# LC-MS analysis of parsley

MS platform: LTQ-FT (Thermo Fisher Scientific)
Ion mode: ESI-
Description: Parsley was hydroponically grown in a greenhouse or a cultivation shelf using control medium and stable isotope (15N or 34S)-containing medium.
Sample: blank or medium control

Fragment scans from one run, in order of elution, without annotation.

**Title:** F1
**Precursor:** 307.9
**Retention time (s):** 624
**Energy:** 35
| m/e | Abund |
| :--- | :--- |
| 219.9 | 0.031 |
| 240.0 | 0.038 |
| 261.8 | 0.027 |
| 263.8 | 1.000 |
| 290.1 | 0.041 |

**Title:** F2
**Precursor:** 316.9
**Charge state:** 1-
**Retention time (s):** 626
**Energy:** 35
| m/e | Abund |
| :--- | :--- |
| 113.0 | 0.060 |
| 181.0 | 0.170 |
| 249.0 | 1.000 |

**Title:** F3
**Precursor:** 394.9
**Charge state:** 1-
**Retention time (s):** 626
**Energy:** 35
| m/e | Abund |
| :--- | :--- |
| 191.0 | 0.137 |
| 258.9 | 0.544 |
| 326.9 | 1.000 |

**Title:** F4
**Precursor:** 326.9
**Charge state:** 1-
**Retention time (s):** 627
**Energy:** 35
| m/e | Abund |
| :--- | :--- |
| 113.0 | 0.026 |
| 146.9 | 0.081 |
| 190.9 | 1.000 |
| 258.8 | 0.680 |
| 282.9 | 0.026 |

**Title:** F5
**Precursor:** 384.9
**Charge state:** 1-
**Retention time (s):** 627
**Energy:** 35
| m/e | Abund |
| :--- | :--- |
| 113.0 | 0.049 |
| 181.0 | 0.024 |
| 248.9 | 0.926 |
| 316.9 | 1.000 |

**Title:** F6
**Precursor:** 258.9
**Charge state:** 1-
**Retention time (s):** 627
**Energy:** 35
| m/e | Abund |
| :--- | :--- |
| 190.8 | 1.000 |
| 214.9 | 0.021 |

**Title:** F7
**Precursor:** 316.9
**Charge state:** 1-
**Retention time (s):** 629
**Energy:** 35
| m/e | Abund |
| :--- | :--- |
| 113.0 | 0.064 |
| 180.9 | 0.162 |
| 248.8 | 1.000 |

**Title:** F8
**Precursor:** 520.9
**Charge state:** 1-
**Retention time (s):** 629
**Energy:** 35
| m/e | Abund |
| :--- | :--- |
| 249.0 | 0.131 |
| 316.9 | 0.179 |
| 384.7 | 1.000 |
| 452.7 | 0.480 |

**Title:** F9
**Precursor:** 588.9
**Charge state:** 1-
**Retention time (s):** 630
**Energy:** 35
| m/e | Abund |
| :--- | :--- |
| 249.0 | 0.049 |
| 316.8 | 0.269 |
| 384.8 | 0.160 |
| 452.7 | 1.000 |
| 520.6 | 0.433 |

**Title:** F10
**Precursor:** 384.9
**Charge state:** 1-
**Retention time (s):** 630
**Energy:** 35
| m/e | Abund |
| :--- | :--- |
| 112.9 | 0.042 |
| 181.0 | 0.027 |
| 248.9 | 1.000 |
| 316.3 | 0.049 |
| 316.9 | 0.825 |

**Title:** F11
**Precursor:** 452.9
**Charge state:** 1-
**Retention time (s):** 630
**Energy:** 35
| m/e | Abund |
| :--- | :--- |
| 249.0 | 0.139 |
| 316.8 | 1.000 |
| 384.8 | 0.341 |

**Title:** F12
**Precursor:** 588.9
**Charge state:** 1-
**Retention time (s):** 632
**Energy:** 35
| m/e | Abund |
| :--- | :--- |
| 249.0 | 0.051 |
| 316.8 | 0.261 |
| 384.9 | 0.155 |
| 452.7 | 1.000 |
| 520.7 | 0.424 |

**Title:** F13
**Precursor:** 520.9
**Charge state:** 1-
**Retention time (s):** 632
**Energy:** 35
| m/e | Abund |
| :--- | :--- |
| 248.9 | 0.145 |
| 316.9 | 0.168 |
| 384.7 | 1.000 |
| 452.7 | 0.466 |

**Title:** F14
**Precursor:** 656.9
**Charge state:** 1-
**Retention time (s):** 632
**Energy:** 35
| m/e | Abund |
| :--- | :--- |
| 248.9 | 0.045 |
| 316.9 | 0.077 |
| 384.8 | 0.351 |
| 452.7 | 0.276 |
| 520.6 | 1.000 |
| 588.6 | 0.438 |

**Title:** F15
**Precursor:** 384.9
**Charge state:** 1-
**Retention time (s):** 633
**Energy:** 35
| m/e | Abund |
| :--- | :--- |
| 113.0 | 0.046 |
| 181.0 | 0.030 |
| 248.9 | 1.000 |
| 316.8 | 0.972 |

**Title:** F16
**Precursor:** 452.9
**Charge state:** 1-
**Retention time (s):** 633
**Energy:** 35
| m/e | Abund |
| :--- | :--- |
| 248.9 | 0.119 |
| 316.9 | 1.000 |
| 384.7 | 0.338 |

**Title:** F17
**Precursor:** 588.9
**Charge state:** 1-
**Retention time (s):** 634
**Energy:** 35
| m/e | Abund |
| :--- | :--- |
| 248.9 | 0.049 |
| 316.8 | 0.247 |
| 384.8 | 0.153 |
| 452.7 | 1.000 |
| 520.0 | 0.029 |
| 520.6 | 0.390 |

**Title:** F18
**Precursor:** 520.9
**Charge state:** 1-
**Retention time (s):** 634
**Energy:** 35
| m/e | Abund |
| :--- | :--- |
| 248.9 | 0.121 |
| 316.9 | 0.155 |
| 384.7 | 1.000 |
| 452.6 | 0.453 |

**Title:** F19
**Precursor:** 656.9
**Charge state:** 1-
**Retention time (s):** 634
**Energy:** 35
| m/e | Abund |
| :--- | :--- |
| 248.9 | 0.043 |
| 316.9 | 0.081 |
| 384.7 | 0.307 |
| 452.8 | 0.266 |
| 520.7 | 1.000 |
| 588.6 | 0.433 |

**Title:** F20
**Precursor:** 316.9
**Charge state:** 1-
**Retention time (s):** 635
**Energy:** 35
| m/e | Abund |
| :--- | :--- |
| 113.0 | 0.063 |
| 180.9 | 0.157 |
| 248.8 | 1.000 |

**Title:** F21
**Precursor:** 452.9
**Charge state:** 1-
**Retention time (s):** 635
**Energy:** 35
| m/e | Abund |
| :--- | :--- |
| 180.9 | 0.024 |
| 249.0 | 0.129 |
| 316.8 | 1.000 |
| 384.8 | 0.375 |

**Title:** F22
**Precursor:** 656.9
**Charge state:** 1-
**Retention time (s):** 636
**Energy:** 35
| m/e | Abund |
| :--- | :--- |
| 249.0 | 0.034 |
| 316.8 | 0.076 |
| 384.7 | 0.301 |
| 452.7 | 0.257 |
| 520.6 | 1.000 |
| 588.6 | 0.460 |

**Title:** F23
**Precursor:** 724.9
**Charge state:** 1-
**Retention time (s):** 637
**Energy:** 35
| m/e | Abund |
| :--- | :--- |
| 316.9 | 0.102 |
| 384.8 | 0.087 |
| 452.8 | 0.422 |
| 520.6 | 0.294 |
| 588.5 | 1.000 |
| 656.4 | 0.204 |

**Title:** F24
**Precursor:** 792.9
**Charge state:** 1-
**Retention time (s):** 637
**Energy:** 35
| m/e | Abund |
| :--- | :--- |
| 316.4 | 0.021 |
| 317.1 | 0.036 |
| 384.7 | 0.147 |
| 452.8 | 0.168 |
| 520.7 | 0.735 |
| 588.5 | 0.547 |
| 656.5 | 1.000 |
| 724.5 | 0.337 |

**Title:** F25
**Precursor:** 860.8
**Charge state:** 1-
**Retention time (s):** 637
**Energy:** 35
| m/e | Abund |
| :--- | :--- |
| 316.8 | 0.068 |
| 384.7 | 0.049 |
| 452.7 | 0.252 |
| 520.7 | 0.277 |
| 588.5 | 1.000 |
| 656.5 | 0.392 |
| 724.5 | 0.875 |
| 792.4 | 0.324 |

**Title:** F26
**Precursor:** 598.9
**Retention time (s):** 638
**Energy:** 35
| m/e | Abund |
| :--- | :--- |
| 326.8 | 0.109 |
| 384.8 | 0.042 |
| 394.7 | 0.507 |
| 462.7 | 1.000 |
| 530.0 | 0.051 |
| 530.7 | 0.238 |

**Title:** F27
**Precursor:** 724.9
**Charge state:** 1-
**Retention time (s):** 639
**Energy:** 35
| m/e | Abund |
| :--- | :--- |
| 248.8 | 0.021 |
| 316.8 | 0.142 |
| 384.8 | 0.100 |
| 452.8 | 0.557 |
| 520.7 | 0.358 |
| 588.2 | 0.351 |
| 588.8 | 1.000 |
| 656.1 | 0.076 |
| 656.7 | 0.256 |

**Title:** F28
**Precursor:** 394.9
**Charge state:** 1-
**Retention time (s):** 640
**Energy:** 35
| m/e | Abund |
| :--- | :--- |
| 190.8 | 0.072 |
| 258.8 | 0.515 |
| 326.8 | 1.000 |

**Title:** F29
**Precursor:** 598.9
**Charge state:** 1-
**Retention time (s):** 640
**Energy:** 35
| m/e | Abund |
| :--- | :--- |
| 259.0 | 0.048 |
| 326.9 | 0.112 |
| 385.1 | 0.022 |
| 394.8 | 0.483 |
| 462.6 | 1.000 |
| 530.1 | 0.095 |
| 530.7 | 0.143 |

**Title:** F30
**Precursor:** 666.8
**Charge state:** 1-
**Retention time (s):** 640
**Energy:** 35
| m/e | Abund |
| :--- | :--- |
| 259.0 | 0.095 |
| 316.9 | 0.035 |
| 326.8 | 0.069 |
| 384.6 | 0.053 |
| 394.8 | 1.000 |
| 436.8 | 0.025 |
| 452.6 | 0.126 |
| 462.8 | 0.265 |
| 514.3 | 0.030 |
| 530.3 | 0.921 |
| 531.0 | 0.193 |
| 598.5 | 0.473 |
| 649.0 | 0.028 |

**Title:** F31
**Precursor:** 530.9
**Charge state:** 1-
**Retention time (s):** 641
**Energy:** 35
| m/e | Abund |
| :--- | :--- |
| 190.9 | 0.041 |
| 258.8 | 0.045 |
| 327.0 | 0.114 |
| 394.7 | 1.000 |
| 462.7 | 0.087 |

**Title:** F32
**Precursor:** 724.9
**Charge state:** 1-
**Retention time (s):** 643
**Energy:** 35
| m/e | Abund |
| :--- | :--- |
| 316.9 | 0.021 |
| 384.8 | 0.087 |
| 452.2 | 0.069 |
| 452.9 | 0.210 |
| 520.7 | 0.198 |
| 588.0 | 0.146 |
| 588.7 | 1.000 |
| 656.3 | 0.184 |

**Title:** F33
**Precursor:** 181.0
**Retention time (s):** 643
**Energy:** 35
| m/e | Abund |
| :--- | :--- |
| 112.9 | 1.000 |

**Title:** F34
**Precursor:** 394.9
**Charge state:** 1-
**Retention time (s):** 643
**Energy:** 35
| m/e | Abund |
| :--- | :--- |
| 191.0 | 0.178 |
| 258.9 | 0.455 |
| 326.8 | 1.000 |
| 349.1 | 0.042 |

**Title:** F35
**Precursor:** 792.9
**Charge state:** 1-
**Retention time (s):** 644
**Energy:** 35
| m/e | Abund |
| :--- | :--- |
| 384.8 | 0.132 |
| 452.9 | 0.163 |
| 520.7 | 0.586 |
| 588.3 | 0.572 |
| 639.0 | 0.237 |
| 656.4 | 1.000 |
| 657.1 | 0.254 |
| 672.1 | 0.091 |
| 716.4 | 0.037 |
| 724.5 | 0.175 |

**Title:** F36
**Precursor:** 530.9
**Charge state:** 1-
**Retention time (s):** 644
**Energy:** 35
| m/e | Abund |
| :--- | :--- |
| 259.0 | 0.054 |
| 326.7 | 0.118 |
| 331.0 | 0.063 |
| 394.2 | 0.109 |
| 394.9 | 1.000 |
| 462.8 | 0.314 |

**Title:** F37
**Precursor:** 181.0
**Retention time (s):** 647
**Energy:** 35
| m/e | Abund |
| :--- | :--- |
| 112.9 | 1.000 |
| 137.1 | 0.053 |

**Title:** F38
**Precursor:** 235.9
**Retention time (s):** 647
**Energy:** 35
| m/e | Abund |
| :--- | :--- |
| 146.0 | 1.000 |
| 147.8 | 0.025 |
| 191.8 | 0.477 |
| 221.0 | 0.098 |

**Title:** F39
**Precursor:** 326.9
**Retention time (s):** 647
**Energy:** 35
| m/e | Abund |
| :--- | :--- |
| 147.0 | 0.105 |
| 190.9 | 1.000 |
| 258.9 | 0.792 |
| 265.0 | 0.091 |
| 280.8 | 0.040 |
| 282.9 | 0.167 |
| 309.0 | 0.087 |

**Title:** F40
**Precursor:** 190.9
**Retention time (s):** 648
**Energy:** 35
| m/e | Abund |
| :--- | :--- |
| 147.0 | 1.000 |

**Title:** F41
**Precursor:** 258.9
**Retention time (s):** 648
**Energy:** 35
| m/e | Abund |
| :--- | :--- |
| 191.0 | 1.000 |
| 214.9 | 0.040 |
| 241.0 | 0.035 |

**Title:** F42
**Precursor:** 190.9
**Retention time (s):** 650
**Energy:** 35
| m/e | Abund |
| :--- | :--- |
| 146.9 | 1.000 |

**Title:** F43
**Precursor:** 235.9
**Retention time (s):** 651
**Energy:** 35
| m/e | Abund |
| :--- | :--- |
| 145.8 | 1.000 |
| 148.0 | 0.057 |
| 191.9 | 0.409 |
| 221.0 | 0.133 |
| 222.1 | 0.021 |

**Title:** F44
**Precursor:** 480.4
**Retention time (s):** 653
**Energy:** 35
| m/e | Abund |
| :--- | :--- |
| 343.4 | 0.849 |
| 389.6 | 0.148 |
| 411.9 | 0.551 |
| 434.1 | 0.481 |
| 435.8 | 0.248 |
| 461.8 | 1.000 |
| 463.3 | 0.407 |

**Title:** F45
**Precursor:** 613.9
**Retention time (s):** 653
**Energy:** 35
| m/e | Abund |
| :--- | :--- |
| 499.6 | 1.000 |
| 523.6 | 0.616 |
| 569.8 | 0.895 |

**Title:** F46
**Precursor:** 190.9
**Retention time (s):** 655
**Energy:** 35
| m/e | Abund |
| :--- | :--- |
| 103.0 | 0.022 |
| 146.9 | 1.000 |

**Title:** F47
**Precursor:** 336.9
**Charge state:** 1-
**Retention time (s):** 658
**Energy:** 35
| m/e | Abund |
| :--- | :--- |
| 146.8 | 0.114 |
| 190.9 | 0.824 |
| 262.9 | 0.082 |
| 290.9 | 0.026 |
| 292.7 | 1.000 |

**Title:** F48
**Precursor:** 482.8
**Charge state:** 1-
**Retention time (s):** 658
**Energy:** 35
| m/e | Abund |
| :--- | :--- |
| 175.1 | 0.025 |
| 191.0 | 0.065 |
| 192.7 | 0.036 |
| 293.0 | 0.039 |
| 336.8 | 1.000 |
| 392.8 | 0.097 |
| 394.9 | 0.032 |
| 408.8 | 0.044 |
| 432.8 | 0.038 |
| 436.8 | 0.086 |
| 438.8 | 0.273 |
| 439.5 | 0.026 |
| 464.8 | 0.091 |
| 480.5 | 0.058 |

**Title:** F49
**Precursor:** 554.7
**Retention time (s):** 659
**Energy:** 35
| m/e | Abund |
| :--- | :--- |
| 408.9 | 0.206 |
| 439.3 | 0.027 |
| 471.9 | 0.041 |
| 480.7 | 1.000 |
| 498.5 | 0.070 |
| 508.7 | 0.203 |
| 510.7 | 0.021 |
| 530.8 | 0.258 |
| 535.5 | 0.070 |
| 536.7 | 0.318 |

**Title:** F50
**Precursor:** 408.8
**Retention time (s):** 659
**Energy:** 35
| m/e | Abund |
| :--- | :--- |
| 259.1 | 0.084 |
| 334.8 | 0.112 |
| 340.8 | 1.000 |
| 358.8 | 0.084 |
| 363.0 | 0.036 |
| 364.9 | 0.958 |
| 380.8 | 0.041 |
| 390.0 | 0.075 |
| 391.0 | 0.351 |
| 393.9 | 0.055 |

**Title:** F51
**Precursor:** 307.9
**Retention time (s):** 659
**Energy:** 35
| m/e | Abund |
| :--- | :--- |
| 216.8 | 0.033 |
| 223.0 | 0.028 |
| 223.8 | 0.035 |
| 240.1 | 0.035 |
| 245.6 | 0.035 |
| 261.0 | 0.040 |
| 263.8 | 1.000 |
| 292.2 | 0.027 |

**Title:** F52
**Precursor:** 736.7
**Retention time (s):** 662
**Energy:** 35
| m/e | Abund |
| :--- | :--- |
| 561.1 | 0.616 |
| 622.6 | 0.259 |
| 690.7 | 0.730 |
| 710.4 | 1.000 |
| 724.5 | 0.291 |

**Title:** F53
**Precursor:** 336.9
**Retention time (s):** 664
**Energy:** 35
| m/e | Abund |
| :--- | :--- |
| 146.9 | 0.039 |
| 180.9 | 0.039 |
| 190.9 | 0.545 |
| 246.8 | 0.134 |
| 249.2 | 0.035 |
| 262.1 | 0.086 |
| 291.1 | 0.192 |
| 292.9 | 1.000 |
| 300.1 | 0.076 |
| 306.9 | 0.080 |
| 316.9 | 0.094 |
| 318.0 | 0.053 |
| 319.3 | 0.080 |

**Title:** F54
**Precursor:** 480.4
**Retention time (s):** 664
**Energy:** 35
| m/e | Abund |
| :--- | :--- |
| 334.6 | 0.315 |
| 390.6 | 0.391 |
| 412.9 | 0.579 |
| 423.8 | 0.370 |
| 433.8 | 1.000 |
| 434.9 | 0.705 |
| 462.0 | 0.318 |
| 462.6 | 0.795 |
| 463.2 | 0.804 |

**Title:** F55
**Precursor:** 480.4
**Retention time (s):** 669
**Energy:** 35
| m/e | Abund |
| :--- | :--- |
| 222.9 | 0.344 |
| 412.8 | 0.324 |
| 414.3 | 0.264 |
| 434.2 | 0.876 |
| 435.0 | 0.384 |
| 436.0 | 0.445 |
| 437.1 | 1.000 |
| 457.4 | 0.206 |
| 466.7 | 0.679 |

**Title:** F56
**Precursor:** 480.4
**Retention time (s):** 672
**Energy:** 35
| m/e | Abund |
| :--- | :--- |
| 336.7 | 0.118 |
| 392.0 | 0.118 |
| 392.9 | 0.130 |
| 412.9 | 0.257 |
| 418.3 | 0.401 |
| 433.9 | 1.000 |
| 436.5 | 0.205 |
| 448.4 | 0.890 |
| 457.5 | 0.981 |
| 462.0 | 0.453 |
| 463.1 | 0.092 |
| 470.7 | 0.417 |

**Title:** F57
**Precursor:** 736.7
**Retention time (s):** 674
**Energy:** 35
| m/e | Abund |
| :--- | :--- |
| 399.2 | 0.307 |
| 624.7 | 0.604 |
| 646.2 | 0.650 |
| 662.7 | 0.357 |
| 690.7 | 0.458 |
| 691.8 | 0.832 |
| 697.6 | 0.629 |
| 713.3 | 1.000 |
| 714.5 | 0.308 |
| 736.3 | 0.233 |

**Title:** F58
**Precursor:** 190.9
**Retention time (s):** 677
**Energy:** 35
| m/e | Abund |
| :--- | :--- |
| 146.8 | 1.000 |

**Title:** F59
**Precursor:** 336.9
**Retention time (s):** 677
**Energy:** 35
| m/e | Abund |
| :--- | :--- |
| 146.9 | 0.085 |
| 191.0 | 0.817 |
| 262.9 | 0.093 |
| 292.9 | 1.000 |

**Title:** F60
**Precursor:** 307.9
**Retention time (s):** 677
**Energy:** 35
| m/e | Abund |
| :--- | :--- |
| 217.9 | 0.045 |
| 235.9 | 0.026 |
| 261.0 | 0.024 |
| 263.9 | 1.000 |
| 289.7 | 0.026 |
